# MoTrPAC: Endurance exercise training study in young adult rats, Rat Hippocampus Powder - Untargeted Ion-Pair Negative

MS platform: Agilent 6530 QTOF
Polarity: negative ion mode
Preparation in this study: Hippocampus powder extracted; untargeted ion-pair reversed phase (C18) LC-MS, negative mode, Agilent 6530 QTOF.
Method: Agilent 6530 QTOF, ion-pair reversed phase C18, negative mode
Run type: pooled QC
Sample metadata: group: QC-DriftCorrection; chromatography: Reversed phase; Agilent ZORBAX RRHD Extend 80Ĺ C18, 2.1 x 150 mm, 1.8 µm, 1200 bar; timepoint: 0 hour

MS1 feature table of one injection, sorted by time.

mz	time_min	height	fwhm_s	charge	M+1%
670.958	9.98	1.3e3	8	-	-
673.968	9.98	1.2e3	7	-	-
980.930	9.98	1.1e3	4	-	-
891.002	9.98	1.1e3	8	-	-
1023.987	9.98	1.1e3	7	-	-
1163.995	9.98	1.0e3	6	-	-
769.990	10.00	3.2e3	5	1	26
821.439	10.00	2.4e3	7	1	36
662.011	10.00	2.3e3	8	1	31
802.015	10.00	1.7e3	6	1	46
918.996	10.00	1.7e3	8	-	-
513.008	10.00	1.0e3	4	-	-
908.973	10.00	9.9e2	9	-	-
1111.016	10.01	1.8e3	6	-	-
405.029	10.01	1.8e3	5	-	-
532.982	10.01	1.4e3	18	-	-
1132.994	10.01	1.1e3	7	-	-
870.047	10.01	9.9e2	6	-	-
518.086	10.03	1.4e3	6	-	-
674.085	10.03	1.4e3	10	-	-
791.972	10.03	1.1e3	7	-	-
683.995	10.03	1.1e3	5	-	-
1019.533	10.05	1.4e3	14	1	52
683.215	10.05	1.0e3	12	-	-
662.157	10.06	3.9e3	7	1	26
781.444	10.06	3.0e3	7	1	45
784.419	10.06	2.6e3	7	1	50
1015.554	10.06	1.7e3	14	1	59
868.440	10.11	4.5e3	7	1	53
611.145	10.11	3.3e3	29	1	42
1018.529	10.11	2.7e3	12	-	-
916.208	10.11	1.3e3	7	1	55
865.464	10.13	3.6e3	7	1	40
633.128	10.13	1.1e3	8	-	-
1059.580	10.15	3.9e3	11	1	51
338.990	10.18	2.1e3	8	-	-
527.970	10.18	1.2e3	11	-	-
426.112	10.18	1.1e3	8	-	-
700.967	10.20	4.0e3	6	1	21
404.131	10.20	2.3e3	8	-	-
825.469	10.20	1.8e3	8	1	48
766.105	10.20	1.4e3	7	1	35
744.127	10.20	1.4e3	6	-	-
405.134	10.20	1.2e3	7	-	-
744.933	10.20	1.1e3	7	-	-
1018.983	10.20	1.0e3	5	-	-
828.445	10.21	2.1e3	7	-	-
722.949	10.21	2.1e3	6	1	22
1040.963	10.21	1.9e3	5	-	-
1062.943	10.21	1.5e3	6	-	-
572.204	10.21	1.2e3	6	-	-
360.970	10.21	1.2e3	7	-	-
1103.606	10.25	3.9e3	12	1	51
762.168	10.25	2.3e3	6	1	30
726.171	10.25	2.2e3	7	1	38
912.466	10.26	3.7e3	8	1	31
217.065	10.26	2.3e3	4	-	-
909.490	10.26	2.1e3	8	1	50
435.137	10.26	1.3e3	5	-	-
784.065	10.26	1.1e3	6	-	-
302.043	10.28	1.5e3	7	-	-
565.147	10.28	1.4e3	5	-	-
466.051	10.28	1.1e3	6	-	-
457.120	10.28	1.0e3	4	-	-
909.378	10.30	2.7e3	6	1	44
1093.194	10.30	1.2e3	7	1	55
1071.216	10.31	2.0e3	7	1	40
444.070	10.31	1.9e3	6	-	-
1147.633	10.33	4.5e3	9	1	64
872.471	10.33	2.5e3	6	1	33
869.495	10.33	1.1e3	6	1	53
956.493	10.35	1.9e3	5	1	43
705.150	10.35	1.0e3	5	-	-
683.168	10.36	2.1e3	8	-	-
774.077	10.36	1.6e3	6	1	48
802.061	10.36	1.5e3	5	-	-
432.024	10.36	1.1e3	9	-	-
748.153	10.36	1.0e3	12	-	-
695.103	10.38	4.6e3	7	1	33
347.048	10.38	3.3e3	7	1	25
752.095	10.38	3.1e3	8	1	33
410.044	10.38	3.1e3	7	-	-
717.086	10.38	2.3e3	5	1	25
1043.158	10.38	2.1e3	7	1	57
572.218	10.38	2.0e3	9	-	-
643.081	10.38	1.9e3	6	-	-
637.124	10.38	1.7e3	5	-	-
683.164	10.38	1.6e3	14	-	-
1037.149	10.38	1.4e3	6	1	54
672.130	10.38	1.4e3	8	-	-
1065.141	10.38	1.2e3	7	1	36
771.096	10.38	1.1e3	7	-	-
388.062	10.40	4.5e3	7	1	16
403.009	10.40	4.5e3	9	-	-
593.159	10.40	3.9e3	5	1	38
667.107	10.40	3.9e3	7	1	23
1078.167	10.40	3.8e3	7	1	47
289.068	10.40	3.3e3	6	-	-
1056.183	10.40	3.1e3	6	1	45
963.195	10.40	2.7e3	5	1	45
665.063	10.40	2.5e3	7	1	19
1015.161	10.40	2.4e3	5	-	-
1100.149	10.40	1.8e3	6	-	-
1158.134	10.40	1.7e3	5	1	60
729.081	10.40	1.5e3	6	-	-
848.057	10.40	1.4e3	8	1	50
1094.163	10.40	1.3e3	6	-	-
1072.178	10.40	1.2e3	5	-	-
1174.122	10.40	1.1e3	5	-	-
663.097	10.40	1.1e3	4	-	-
495.019	10.40	1.0e3	8	-	-
650.147	10.41	4.0e3	7	-	-
941.213	10.41	3.2e3	5	1	40
128.035	10.41	3.2e3	4	-	-
749.116	10.41	3.0e3	9	1	49
146.046	10.41	3.0e3	5	-	-
933.246	10.41	2.9e3	4	1	35
730.113	10.41	2.9e3	7	1	26
991.135	10.41	2.8e3	6	-	-
96.010	10.41	2.7e3	6	-	-
949.212	10.41	2.7e3	6	1	48
727.132	10.41	2.6e3	6	1	41
1075.187	10.41	2.5e3	6	1	63
1188.444	10.41	2.1e3	6	1	44
1097.168	10.41	1.9e3	5	1	44
689.090	10.41	1.8e3	4	-	-
976.218	10.41	1.7e3	6	-	-
68.411	10.41	1.6e3	7	-	-
1166.459	10.41	1.5e3	5	-	-
401.058	10.41	1.5e3	6	-	-
95.160	10.41	1.4e3	5	-	-
840.388	10.41	1.3e3	4	-	-
1053.200	10.41	1.2e3	6	-	-
798.342	10.41	1.2e3	5	1	48
338.988	10.41	1.1e3	9	-	-
68.162	10.43	3.2e3	6	-	-
68.245	10.43	2.9e3	7	-	-
68.328	10.43	2.5e3	7	-	-
68.079	10.43	2.2e3	7	-	-
997.180	10.43	1.7e3	7	1	82
70.077	10.43	1.5e3	6	-	-
1180.112	10.43	1.2e3	5	1	75
854.044	10.43	1.1e3	7	-	-
832.062	10.45	2.6e3	6	1	38
790.171	10.45	1.7e3	6	-	-
521.983	10.45	1.6e3	21	-	-
823.153	10.45	1.5e3	8	-	-
95.347	10.45	1.5e3	7	-	-
69.993	10.45	1.2e3	8	-	-
1013.179	10.46	2.8e3	4	-	-
605.111	10.46	1.2e3	5	-	-
1191.658	10.48	3.6e3	16	1	53
1114.212	10.48	3.5e3	4	1	61
1136.191	10.48	3.0e3	4	-	-
832.103	10.50	3.6e3	4	-	-
587.097	10.50	3.5e3	6	1	25
671.207	10.50	2.0e3	6	-	-
694.189	10.50	1.1e3	6	-	-
237.007	10.50	1.0e3	6	-	-
991.084	10.53	3.9e3	4	1	30
191.021	10.53	1.7e3	5	-	-
1013.059	10.53	1.6e3	6	-	-
854.115	10.53	1.6e3	7	1	51
743.027	10.53	1.2e3	12	-	-
509.140	10.55	3.7e3	7	1	30
569.026	10.55	2.9e3	6	1	16
695.282	10.55	2.8e3	6	1	26
830.190	10.55	2.8e3	6	1	61
1081.380	10.55	2.7e3	5	1	52
874.151	10.55	1.9e3	6	1	42
937.149	10.55	1.9e3	6	1	49
654.004	10.55	1.8e3	8	-	-
959.131	10.55	1.6e3	5	1	36
506.026	10.55	1.1e3	6	-	-
1089.064	10.55	1.1e3	6	-	-
675.984	10.55	9.7e2	5	-	-
798.236	10.56	2.5e3	5	1	59
591.141	10.56	1.4e3	7	-	-
708.107	10.56	1.2e3	5	-	-
738.980	10.56	1.2e3	6	-	-
878.267	10.56	1.0e3	4	-	-
883.214	10.56	1.0e3	6	-	-
515.090	10.58	1.7e3	7	-	-
512.114	10.58	1.6e3	7	-	-
511.154	10.58	1.0e3	4	-	-
594.115	10.58	9.7e2	7	-	-
410.143	10.60	1.6e3	6	-	-
645.004	10.61	1.1e3	4	-	-
1108.040	10.61	1.0e3	8	-	-
622.991	10.63	4.2e3	6	-	-
792.949	10.63	1.6e3	5	-	-
707.969	10.65	2.0e3	5	1	28
685.986	10.65	1.7e3	6	-	-
686.035	10.65	1.7e3	6	-	-
984.993	10.65	1.2e3	10	-	-
771.116	10.65	1.1e3	9	-	-
877.924	10.65	1.0e3	6	-	-
708.123	10.66	3.2e3	7	1	37
665.155	10.66	2.0e3	7	1	34
793.100	10.66	1.4e3	7	1	56
533.174	10.68	1.2e3	7	-	-
847.137	10.68	1.1e3	8	-	-
482.963	10.70	1.3e3	13	-	-
1013.192	10.71	4.5e3	7	1	49
828.114	10.71	2.9e3	6	1	25
891.110	10.71	2.9e3	6	1	41
1035.174	10.71	2.8e3	6	1	33
869.126	10.71	2.1e3	6	1	36
771.070	10.71	1.5e3	6	-	-
976.090	10.71	1.4e3	5	1	33
497.065	10.71	1.0e3	8	-	-
1057.155	10.73	1.8e3	7	1	47
910.118	10.73	1.4e3	5	1	32
621.038	10.78	2.7e3	8	1	31
729.059	10.80	1.7e3	6	-	-
1127.200	10.80	1.4e3	4	-	-
1096.577	10.80	1.2e3	9	-	-
707.077	10.81	3.8e3	7	1	32
1028.146	10.81	3.8e3	5	1	31
1006.165	10.81	3.0e3	5	1	42
302.052	10.81	2.9e3	7	-	-
638.031	10.81	2.9e3	7	1	34
342.045	10.81	2.2e3	6	1	27
1050.129	10.81	2.2e3	4	1	37
432.125	10.81	1.3e3	7	-	-
1072.110	10.81	1.2e3	5	-	-
896.328	10.81	1.1e3	4	-	-
1192.089	10.83	3.5e3	5	-	-
755.074	10.83	2.0e3	6	-	-
419.987	10.83	1.5e3	5	-	-
1170.104	10.83	1.5e3	4	-	-
587.979	10.85	1.3e3	9	-	-
621.927	10.85	1.0e3	9	-	-
1034.965	10.86	4.0e3	5	1	25
893.003	10.86	2.7e3	8	1	51
914.985	10.86	1.7e3	8	-	-
1056.948	10.86	1.7e3	6	-	-
827.047	10.86	1.2e3	8	-	-
506.991	10.88	3.6e3	9	1	32
1012.983	10.88	3.2e3	7	1	30
1056.944	10.88	2.9e3	6	-	-
612.947	10.88	2.0e3	10	-	-
549.952	10.88	1.5e3	9	-	-
1100.908	10.88	1.0e3	5	-	-
1078.931	10.90	1.3e3	6	1	39
634.929	10.90	1.3e3	13	-	-
719.908	10.91	1.1e3	9	-	-
768.183	10.95	1.9e3	7	1	34
652.047	10.96	4.5e3	7	1	27
674.028	10.96	1.5e3	7	-	-
663.048	11.06	1.0e3	7	-	-
462.190	11.15	1.2e3	10	-	-
194.989	11.20	2.8e3	6	-	-
100.934	11.20	1.6e3	12	-	-
459.194	11.20	1.6e3	5	1	17
395.149	11.20	1.1e3	16	-	-
132.924	11.21	3.2e3	21	-	-
178.978	11.21	2.5e3	9	-	-
84.991	11.21	1.8e3	8	-	-
115.921	11.21	1.7e3	33	-	-
443.182	11.21	1.6e3	8	-	-
130.993	11.21	1.5e3	7	-	-
377.191	11.21	1.3e3	10	-	-
1146.068	11.23	3.2e3	8	1	52
327.196	11.23	2.6e3	14	-	-
241.010	11.23	1.6e3	9	-	-
1168.049	11.23	1.0e3	7	1	47
112.986	11.25	2.3e3	11	-	-
945.132	11.25	1.7e3	7	-	-
535.083	11.26	1.4e3	7	-	-
1109.124	11.26	1.3e3	6	-	-
1131.104	11.26	1.2e3	7	-	-
1127.095	11.28	2.3e3	6	1	34
1093.659	11.28	1.9e3	4	-	-
1082.164	11.28	1.8e3	7	2	96
1118.136	11.28	1.4e3	8	-	-
1104.148	11.28	9.7e2	5	2	100
838.129	11.30	2.2e3	6	1	32
226.994	11.30	2.1e3	17	-	-
957.968	11.33	3.8e3	6	-	-
1115.991	11.33	2.3e3	3	-	-
1062.021	11.33	2.0e3	7	-	-
996.008	11.33	2.0e3	10	-	-
966.004	11.33	1.5e3	7	-	-
1084.297	11.35	1.2e3	4	1	53
999.319	11.36	1.3e3	7	1	57
1106.279	11.36	1.0e3	6	1	54
930.026	11.38	1.5e3	4	-	-
908.045	11.38	1.5e3	7	-	-
892.071	11.38	1.3e3	7	-	-
1099.981	11.38	9.7e2	6	-	-
830.099	11.48	3.0e3	7	1	25
119.036	11.49	1.1e3	7	-	-
852.091	11.49	1.1e3	5	-	-
131.945	11.51	1.5e3	6	-	-
402.298	11.53	2.6e3	10	1	22
913.913	11.53	1.2e3	6	2	80
399.323	11.54	2.6e3	10	1	23
339.301	11.54	1.9e3	8	-	-
366.265	11.56	2.8e3	10	-	-
372.214	11.56	2.5e3	10	1	29
612.250	11.56	1.2e3	6	-	-
161.914	11.63	1.9e3	6	-	-
477.184	11.64	2.5e3	7	1	28
168.990	11.66	2.5e3	7	-	-
357.313	11.78	1.5e3	9	-	-
259.001	11.83	1.4e3	8	-	-
485.336	11.84	1.3e3	11	-	-
316.921	11.86	1.8e3	54	-	-
339.302	11.89	3.7e3	12	1	22
180.989	11.89	1.3e3	12	-	-
808.598	11.91	1.0e3	41	-	-
244.986	11.96	2.6e3	11	-	-
826.787	11.96	1.9e3	30	-	-
996.742	11.96	1.8e3	33	-	-
509.191	11.96	1.1e3	11	-	-
231.944	11.98	1.4e3	22	-	-
276.993	11.98	1.1e3	9	-	-
571.854	11.99	1.5e3	30	-	-
741.810	12.03	2.1e3	21	-	-
1081.720	12.08	1.4e3	30	-	-
432.272	12.09	2.8e3	11	-	-
656.831	12.09	2.0e3	39	-	-
911.763	12.09	1.6e3	33	-	-
1166.697	12.09	1.5e3	20	-	-
486.876	12.11	1.4e3	36	-	-
401.899	12.13	2.1e3	16	-	-
1163.326	12.13	2.0e3	7	1	55
1141.342	12.14	2.8e3	6	1	74
836.151	12.14	9.8e2	7	-	-
633.034	12.18	1.1e3	4	-	-
472.004	12.19	1.8e3	8	-	-
469.029	12.19	1.8e3	7	1	28
554.006	12.19	1.3e3	9	1	53
593.023	12.19	1.2e3	8	-	-
390.000	12.19	1.1e3	7	-	-
551.033	12.21	1.4e3	8	-	-
545.017	12.23	2.1e3	18	-	-
709.021	12.23	9.8e2	12	-	-
505.001	12.24	2.0e3	16	-	-
299.007	12.24	1.3e3	7	-	-
389.242	12.24	1.2e3	9	-	-
587.005	12.26	2.2e3	18	-	-
430.329	12.26	1.9e3	11	-	-
627.020	12.26	1.7e3	15	-	-
217.003	12.26	1.4e3	17	-	-
629.994	12.26	1.4e3	15	-	-
219.978	12.26	1.1e3	11	-	-
463.013	12.28	3.2e3	17	1	23
465.987	12.28	2.8e3	12	-	-
381.009	12.28	2.5e3	10	-	-
507.976	12.28	1.8e3	19	-	-
422.999	12.28	1.5e3	16	-	-
425.972	12.28	1.4e3	10	-	-
383.983	12.28	1.3e3	4	-	-
665.964	12.28	1.0e3	10	-	-
621.001	12.29	1.8e3	10	1	21
547.991	12.29	1.8e3	16	-	-
669.006	12.29	1.6e3	18	1	33
580.988	12.29	1.5e3	9	1	40
374.991	12.29	1.3e3	7	-	-
583.966	12.29	1.3e3	10	-	-
662.990	12.29	1.1e3	15	1	39
456.995	12.29	1.0e3	15	-	-
276.993	12.31	1.8e3	7	-	-
589.979	12.31	1.8e3	27	-	-
583.961	12.31	1.1e3	10	-	-
592.952	12.31	1.1e3	8	-	-
225.926	12.33	2.4e3	30	-	-
539.001	12.33	1.8e3	11	1	28
498.986	12.33	1.4e3	8	-	-
671.982	12.33	1.3e3	15	-	-
262.976	12.33	1.2e3	9	-	-
243.900	12.34	1.2e3	7	-	-
650.813	12.38	1.6e3	8	-	-
469.027	12.39	1.5e3	10	-	-
377.191	12.43	1.1e3	19	-	-
395.881	12.43	1.0e3	13	-	-
414.263	12.48	2.1e3	8	-	-
294.982	12.56	1.3e3	7	-	-
879.389	12.58	1.6e3	5	2	66
512.268	12.61	1.5e3	6	-	-
131.944	12.61	1.0e3	21	-	-
735.790	12.63	1.0e3	14	-	-
990.723	12.64	1.1e3	36	-	-
599.008	12.64	1.1e3	13	-	-
511.022	12.69	1.3e3	21	-	-
469.028	12.71	1.3e3	16	-	-
474.978	12.73	9.9e2	16	-	-
595.024	12.74	1.5e3	22	-	-
737.031	12.76	1.2e3	9	-	-
639.043	12.78	1.2e3	12	-	-
703.028	12.78	1.0e3	9	-	-
399.323	12.79	1.4e3	10	-	-
554.009	12.79	1.1e3	19	-	-
653.046	12.83	1.1e3	9	-	-
741.050	12.83	1.0e3	7	-	-
595.030	12.84	1.3e3	26	-	-
673.037	12.84	1.1e3	13	-	-
689.031	12.84	1.0e3	13	-	-
